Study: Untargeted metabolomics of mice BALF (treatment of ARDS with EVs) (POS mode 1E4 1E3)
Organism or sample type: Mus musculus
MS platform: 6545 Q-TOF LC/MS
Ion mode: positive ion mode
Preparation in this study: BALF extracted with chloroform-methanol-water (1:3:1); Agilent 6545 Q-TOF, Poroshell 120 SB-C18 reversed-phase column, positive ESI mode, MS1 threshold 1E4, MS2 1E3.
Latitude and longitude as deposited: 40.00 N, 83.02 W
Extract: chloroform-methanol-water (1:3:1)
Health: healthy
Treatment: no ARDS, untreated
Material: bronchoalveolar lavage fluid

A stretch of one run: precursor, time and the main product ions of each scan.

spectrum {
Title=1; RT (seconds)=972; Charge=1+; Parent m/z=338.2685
Mass|INTENSITY
338.267|100
322.121|4
320.195|7
307.167|7
306.231|5
303.302|4
303.228|9
292.880|3
258.075|4
256.972|10
234.938|8
209.222|11
208.176|5
199.029|5
180.952|11
168.964|4
166.054|1
139.114|13
137.131|8
135.110|6
128.114|2
121.093|3
111.113|11
100.079|8
97.101|14
71.085|20
70.073|19
60.079|51
}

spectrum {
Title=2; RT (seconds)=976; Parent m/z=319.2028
Mass|INTENSITY
303.046|38
287.210|18
287.171|100
261.184|20
255.148|95
}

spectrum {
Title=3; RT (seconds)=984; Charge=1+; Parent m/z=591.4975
Mass|INTENSITY
591.498|100
575.287|2
560.911|3
548.341|6
512.942|2
508.448|2
503.348|2
499.174|2
487.259|2
483.934|2
483.751|2
428.088|1
425.397|5
379.280|3
354.845|3
335.116|4
320.187|2
313.275|4
308.217|4
307.027|5
247.949|2
240.100|2
173.998|2
161.064|4
149.059|6
129.018|3
60.082|11
57.068|4
}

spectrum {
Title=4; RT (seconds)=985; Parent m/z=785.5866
Mass|INTENSITY
785.585|100
783.603|1
782.155|1
780.552|1
730.526|2
728.527|3
517.605|1
448.427|2
146.977|2
}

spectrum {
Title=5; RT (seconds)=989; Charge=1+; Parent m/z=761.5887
Mass|INTENSITY
761.585|10
186.077|4
185.077|13
184.074|100
70.065|2
}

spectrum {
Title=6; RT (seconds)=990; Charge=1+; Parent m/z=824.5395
Mass|INTENSITY
816.491|2
786.433|3
757.549|7
756.551|100
755.532|3
746.336|3
720.337|3
706.539|2
697.477|38
573.484|14
551.501|5
504.344|2
500.329|4
480.339|2
480.245|4
479.330|5
478.331|9
375.199|3
186.774|7
146.980|15
129.100|3
119.085|3
109.102|2
104.105|6
86.094|8
85.101|4
}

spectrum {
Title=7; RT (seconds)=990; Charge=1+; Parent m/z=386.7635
Mass|INTENSITY
355.193|2
341.119|2
323.225|2
296.198|17
295.194|100
294.181|7
293.178|15
259.139|3
258.138|6
167.967|2
162.948|3
139.078|2
125.000|4
111.118|3
87.045|5
86.096|19
83.086|2
69.069|3
57.069|8
55.018|3
}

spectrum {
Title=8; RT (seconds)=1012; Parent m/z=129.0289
Mass|INTENSITY
129.030|100
111.084|3
109.025|10
100.931|13
97.005|38
85.011|11
84.959|2
}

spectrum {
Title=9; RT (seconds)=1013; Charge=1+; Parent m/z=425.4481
Mass|INTENSITY
425.449|100
343.193|1
321.236|1
270.314|1
214.253|11
186.224|11
130.158|1
71.087|9
57.071|5
}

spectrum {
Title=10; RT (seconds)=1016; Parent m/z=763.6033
Mass|INTENSITY
763.601|100
757.807|1
742.530|2
714.941|4
623.511|4
426.454|15
425.447|44
425.211|3
184.073|4
71.088|4
}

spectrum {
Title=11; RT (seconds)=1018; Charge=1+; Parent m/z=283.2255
Mass|INTENSITY
283.224|100
263.047|16
232.959|7
219.000|6
204.905|3
199.236|2
199.207|12
181.159|1
169.066|4
163.153|7
123.118|19
100.971|24
97.098|7
97.047|13
96.110|2
91.056|4
85.098|17
83.086|2
80.949|6
71.083|11
71.048|10
69.071|26
69.030|7
57.071|47
55.055|23
}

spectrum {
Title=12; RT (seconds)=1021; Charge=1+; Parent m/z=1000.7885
Mass|INTENSITY
948.506|6
780.546|3
756.548|2
664.454|7
663.454|100
617.509|3
608.394|5
607.392|88
551.328|46
505.802|4
495.267|13
475.086|2
356.071|8
355.069|3
223.064|2
209.231|2
109.099|2
104.107|7
87.047|2
85.101|4
57.070|3
}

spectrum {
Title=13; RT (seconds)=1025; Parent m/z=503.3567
Mass|INTENSITY
503.354|100
501.334|1
487.291|1
486.295|16
468.289|1
362.268|1
352.187|1
351.176|1
337.209|2
274.185|1
}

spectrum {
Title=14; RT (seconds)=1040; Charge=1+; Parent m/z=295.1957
Mass|INTENSITY
295.193|100
276.887|4
249.157|7
206.949|4
113.978|10
71.084|6
69.069|10
66.986|13
57.034|3
}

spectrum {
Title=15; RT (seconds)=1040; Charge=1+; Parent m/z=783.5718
Mass|INTENSITY
783.571|42
725.510|4
724.496|31
723.490|4
664.445|3
615.497|2
600.505|26
599.667|2
599.497|5
578.522|4
528.344|2
209.001|3
186.079|2
185.078|15
184.073|100
150.135|2
147.983|4
146.982|27
86.098|2
80.944|4
71.086|3
}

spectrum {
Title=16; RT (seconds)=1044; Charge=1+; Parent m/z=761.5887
Mass|INTENSITY
761.586|13
185.076|13
184.074|100
}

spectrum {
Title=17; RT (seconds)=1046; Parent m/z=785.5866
Mass|INTENSITY
785.586|100
783.574|1
764.399|2
764.153|2
763.586|1
763.010|1
754.268|1
739.429|1
728.396|3
476.312|1
360.320|1
184.078|2
}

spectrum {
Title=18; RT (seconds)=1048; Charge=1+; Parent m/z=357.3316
Mass|INTENSITY
357.332|8
172.117|25
131.165|3
130.159|100
116.053|20
111.113|3
74.098|5
71.087|5
57.069|6
}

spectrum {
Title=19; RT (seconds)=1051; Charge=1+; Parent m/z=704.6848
Mass|INTENSITY
365.341|2
364.340|100
363.336|88
184.072|12
124.999|2
117.086|2
}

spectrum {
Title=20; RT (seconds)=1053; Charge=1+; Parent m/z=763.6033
Mass|INTENSITY
763.599|17
635.429|2
521.780|3
478.323|2
357.330|2
298.899|2
192.960|2
186.078|7
185.078|24
184.074|100
131.074|2
124.999|3
86.097|3
71.073|2
}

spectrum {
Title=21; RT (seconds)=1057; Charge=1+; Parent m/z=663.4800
Mass|INTENSITY
663.481|100
632.318|4
608.400|2
607.390|15
552.336|1
551.327|24
550.322|1
544.856|1
525.237|2
523.477|1
497.382|5
496.860|1
496.268|2
495.268|9
485.264|1
483.208|1
442.151|1
439.198|7
426.809|1
386.169|1
357.232|2
341.880|1
339.286|2
169.193|2
149.026|2
113.097|2
87.099|1
59.049|5
}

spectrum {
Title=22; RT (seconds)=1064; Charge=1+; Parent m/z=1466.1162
Mass|INTENSITY
1466.116|100
760.586|4
748.583|2
735.572|2
734.636|2
734.568|37
733.557|6
732.555|24
707.537|2
706.540|6
198.089|4
185.076|2
184.074|86
104.111|2
}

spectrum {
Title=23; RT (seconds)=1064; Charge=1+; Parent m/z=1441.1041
Mass|INTENSITY
1441.105|100
1092.276|3
890.577|2
792.620|3
749.587|3
736.574|2
735.575|18
734.653|2
734.573|24
707.540|29
706.538|19
185.076|6
184.073|63
124.998|5
86.097|3
}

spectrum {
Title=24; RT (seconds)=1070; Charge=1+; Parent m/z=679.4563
Mass|INTENSITY
679.448|100
662.458|5
662.235|8
661.513|7
634.318|6
614.349|6
607.384|7
590.731|25
585.329|9
573.465|12
552.763|21
552.508|6
542.400|21
497.382|17
484.381|37
478.326|32
450.284|8
390.897|9
367.279|8
352.226|6
351.218|7
184.071|63
119.083|17
111.116|32
89.055|17
86.094|16
72.079|27
57.071|19
}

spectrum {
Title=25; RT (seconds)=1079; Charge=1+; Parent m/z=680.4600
Mass|INTENSITY
680.465|22
663.450|39
624.373|18
616.910|24
607.391|70
606.844|51
604.261|26
583.789|46
571.331|12
557.701|26
551.322|92
526.847|22
512.334|13
495.261|18
476.200|45
455.213|30
398.293|41
374.769|30
370.390|43
352.215|44
322.215|56
321.206|100
319.192|70
313.324|25
147.116|13
121.099|49
99.117|28
80.946|57
}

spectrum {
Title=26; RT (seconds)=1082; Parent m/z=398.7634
Mass|INTENSITY
398.762|100
382.812|1
382.728|2
382.347|4
382.240|2
382.179|1
375.032|1
367.717|1
367.135|3
366.975|1
366.923|1
366.162|1
348.838|5
334.932|1
334.878|1
334.847|3
322.213|2
321.212|2
319.195|7
69.071|2
}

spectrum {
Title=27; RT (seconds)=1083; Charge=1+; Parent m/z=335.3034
Mass|INTENSITY
317.838|19
316.901|36
303.058|8
303.034|29
293.140|14
284.935|26
284.883|46
282.828|15
280.895|15
277.741|32
274.030|56
271.900|8
271.868|47
266.949|32
259.849|22
255.881|100
254.909|13
252.937|65
252.904|76
240.244|8
238.888|47
215.035|25
206.909|8
167.052|10
147.118|44
125.158|31
123.013|19
82.032|13
}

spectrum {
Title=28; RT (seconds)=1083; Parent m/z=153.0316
Mass|INTENSITY
153.032|100
151.068|4
143.930|1
135.021|21
125.006|1
124.925|4
123.071|1
122.968|2
121.044|3
121.001|4
120.977|7
120.937|4
88.953|5
84.962|4
}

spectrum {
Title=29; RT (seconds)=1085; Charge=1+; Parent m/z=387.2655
Mass|INTENSITY
323.228|4
297.190|5
296.198|23
295.260|2
295.195|100
293.180|3
222.022|4
220.024|2
190.011|3
163.018|3
124.997|3
109.084|4
86.098|20
72.079|4
}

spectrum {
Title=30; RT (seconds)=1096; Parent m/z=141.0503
Mass|INTENSITY
141.052|100
131.964|3
127.031|4
123.001|3
115.942|1
115.919|7
113.019|2
109.024|39
108.954|13
96.961|6
83.014|1
79.013|10
76.927|3
61.029|5
}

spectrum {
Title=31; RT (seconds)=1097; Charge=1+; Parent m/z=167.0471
Mass|INTENSITY
154.845|7
147.041|6
137.036|4
136.985|8
135.021|41
134.938|3
120.953|15
118.972|5
117.030|10
116.958|12
116.930|4
109.021|5
106.973|28
105.010|62
104.949|33
102.931|11
98.983|6
89.026|8
88.953|100
86.936|12
85.988|3
84.961|36
75.000|9
74.929|9
73.028|4
60.985|4
58.942|16
55.016|12
}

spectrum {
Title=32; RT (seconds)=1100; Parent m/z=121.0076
Mass|INTENSITY
121.007|54
103.036|8
102.976|5
93.012|17
92.992|5
92.899|6
91.031|5
90.994|4
89.016|2
88.953|100
}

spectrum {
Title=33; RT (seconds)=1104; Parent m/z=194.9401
Mass|INTENSITY
185.950|15
177.188|2
177.031|100
176.954|21
176.921|4
176.038|6
174.975|20
170.848|3
163.016|8
162.989|16
162.935|12
149.011|8
148.962|16
147.019|5
130.967|17
122.943|16
116.984|3
84.959|16
68.983|10
}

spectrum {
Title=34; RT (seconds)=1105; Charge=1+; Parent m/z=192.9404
Mass|INTENSITY
192.942|5
181.888|5
174.998|14
174.953|4
172.930|4
161.021|22
160.953|5
160.938|7
147.001|6
144.921|5
142.990|6
137.923|8
137.897|3
135.904|10
135.022|5
131.009|26
129.000|4
128.957|19
114.978|3
102.995|4
100.998|4
97.939|5
96.937|4
88.969|6
86.965|8
84.960|100
82.953|3
72.990|4
}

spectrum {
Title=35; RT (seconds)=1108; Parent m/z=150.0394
Mass|INTENSITY
150.039|99
132.028|28
130.939|8
124.941|4
122.012|4
119.987|100
119.949|13
117.988|63
117.971|93
116.987|12
105.964|6
104.965|34
103.954|15
102.948|41
102.017|4
99.960|6
89.907|4
87.960|8
85.964|28
84.959|34
72.938|6
55.934|24
}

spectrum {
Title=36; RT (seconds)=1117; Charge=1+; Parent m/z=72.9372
Mass|INTENSITY
72.937|100
56.963|10
55.053|24
}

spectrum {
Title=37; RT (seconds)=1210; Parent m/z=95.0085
Mass|INTENSITY
95.008|100
92.992|12
76.997|2
76.966|5
76.927|7
75.000|1
62.984|6
}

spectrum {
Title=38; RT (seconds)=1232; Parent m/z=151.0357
Mass|INTENSITY
151.034|100
133.024|67
132.985|15
132.964|27
132.902|47
123.025|5
122.946|21
119.008|13
103.012|24
86.964|11
78.946|16
}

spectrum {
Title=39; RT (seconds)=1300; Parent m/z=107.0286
Mass|INTENSITY
107.029|100
98.973|9
97.958|30
88.991|10
88.953|46
78.996|15
77.052|1
77.019|30
75.015|1
75.001|5
74.930|9
60.997|2
60.987|6
}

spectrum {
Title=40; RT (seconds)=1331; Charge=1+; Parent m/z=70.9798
Mass|INTENSITY
70.979|100
53.257|1
}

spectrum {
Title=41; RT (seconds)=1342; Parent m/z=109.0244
Mass|INTENSITY
109.024|100
107.006|5
101.005|4
99.973|5
97.024|6
95.011|4
91.024|1
90.979|33
90.900|8
88.955|6
80.991|24
79.014|9
76.929|3
62.929|1
59.007|1
}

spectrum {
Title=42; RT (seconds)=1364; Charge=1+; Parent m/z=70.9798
Mass|INTENSITY
70.981|100
57.655|4
}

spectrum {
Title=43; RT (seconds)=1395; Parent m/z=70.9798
Mass|INTENSITY
71.331|1
71.262|1
71.163|2
71.088|5
71.049|100
71.007|1
70.980|22
}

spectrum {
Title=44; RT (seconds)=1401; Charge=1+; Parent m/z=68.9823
Mass|INTENSITY
69.014|4
68.982|100
68.950|89
}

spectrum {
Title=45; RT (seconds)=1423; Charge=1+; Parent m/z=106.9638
Mass|INTENSITY
103.008|3
97.956|4
89.018|9
88.981|9
88.953|100
78.996|8
77.018|17
75.002|81
74.930|3
70.980|26
60.987|39
59.007|13
58.969|5
}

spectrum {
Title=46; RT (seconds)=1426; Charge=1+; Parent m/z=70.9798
Mass|INTENSITY
70.981|100
55.983|30
53.039|19
}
